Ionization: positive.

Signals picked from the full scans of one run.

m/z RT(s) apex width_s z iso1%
433.246 730 7.4e1 5 - -
277.192 730 5.1e1 4 - -
518.331 730 5.1e1 9 - -
141.001 730 3.4e1 5 - -
295.236 730 1.1e1 3 - -
423.343 731 5.8e1 3 - -
513.314 731 1.6e1 5 - -
151.096 731 8.1e0 5 - -
113.019 731 2.2e1 8 - -
458.338 731 8.9e0 4 - -
165.987 732 2.4e1 4 - -
108.970 732 9.1e0 5 - -
111.523 732 4.3e1 15 - -
465.280 732 4.9e0 4 - -
411.341 733 1.3e1 4 - -
186.971 734 3.9e1 5 - -
149.994 734 1.0e1 5 - -
182.977 734 5.6e1 4 - -
327.258 735 6.4e1 11 - -
165.983 735 2.5e1 3 - -
114.077 735 1.2e1 8 - -
449.277 735 2.6e1 6 - -
110.963 735 7.3e0 3 - -
151.988 735 6.1e0 3 - -
115.968 736 3.8e1 2 - -
100.011 736 1.6e1 7 - -
161.105 736 6.1e0 9 - -
111.525 737 4.4e1 3 - -
126.975 737 1.2e1 7 - -
154.975 738 4.5e1 4 - -
113.019 738 3.0e1 5 - -
139.993 739 7.8e1 14 - -
115.970 739 3.2e1 4 - -
155.968 739 7.4e0 4 - -
153.950 740 9.4e0 5 - -
141.970 740 7.8e1 4 - -
112.520 740 3.3e1 11 - -
101.070 740 1.4e1 5 - -
241.893 741 3.3e1 4 - -
434.239 741 1.4e1 6 - -
100.511 741 5.8e1 27 - -
113.014 741 2.1e1 8 - -
480.308 742 5.9e1 6 - -
100.016 742 1.3e1 5 - -
139.017 743 8.1e0 4 - -
152.000 743 6.0e0 4 - -
111.521 744 4.4e1 7 - -
128.952 744 2.9e1 4 - -
102.035 744 9.4e0 5 - -
100.958 744 8.1e0 9 - -
523.373 745 9.8e1 10 - -
557.437 745 9.1e0 5 - -
141.000 745 3.9e1 5 - -
172.976 745 9.1e0 3 - -
141.964 746 6.8e1 4 - -
153.965 746 1.0e1 8 - -
622.305 746 4.1e0 6 - -
480.320 747 6.3e1 4 - -
143.970 747 5.5e1 4 - -
580.289 747 1.6e1 4 - -
113.965 747 5.2e1 8 - -
114.074 747 9.5e0 12 - -
497.359 748 6.1e0 5 - -
108.026 748 6.1e0 5 - -
523.363 748 9.6e1 9 1 27
284.914 748 1.2e1 7 - -
101.008 748 6.9e0 5 - -
413.290 748 4.1e0 5 - -
115.969 749 3.9e1 7 - -
651.269 749 4.1e0 6 - -
301.147 749 4.1e1 4 - -
556.448 749 3.5e1 9 - -
128.952 749 2.6e1 4 - -
125.968 749 2.2e1 4 - -
101.503 749 7.1e0 5 - -
305.288 749 7.1e0 4 - -
184.994 750 5.8e1 6 - -
153.946 750 6.4e0 4 - -
114.977 750 4.5e0 3 - -
101.076 750 1.4e1 5 - -
139.996 751 7.6e1 5 - -
154.976 751 4.1e1 8 - -
113.019 751 3.2e1 8 - -
223.998 751 4.4e1 6 - -
244.882 751 6.1e0 3 - -
127.976 751 6.1e0 5 - -
139.993 752 7.9e1 12 - -
261.214 752 9.1e0 3 - -
113.969 752 4.9e1 18 - -
130.974 752 1.6e1 4 - -
518.359 752 1.1e1 4 - -
147.985 752 4.6e0 3 - -
337.271 753 1.2e1 5 - -
159.965 753 9.1e0 4 - -
111.523 753 5.3e1 21 - -
335.270 754 6.0e1 9 - -
517.374 754 4.7e1 5 - -
100.013 754 2.1e1 5 - -
111.978 754 6.1e0 5 - -
495.412 754 1.9e1 6 - -
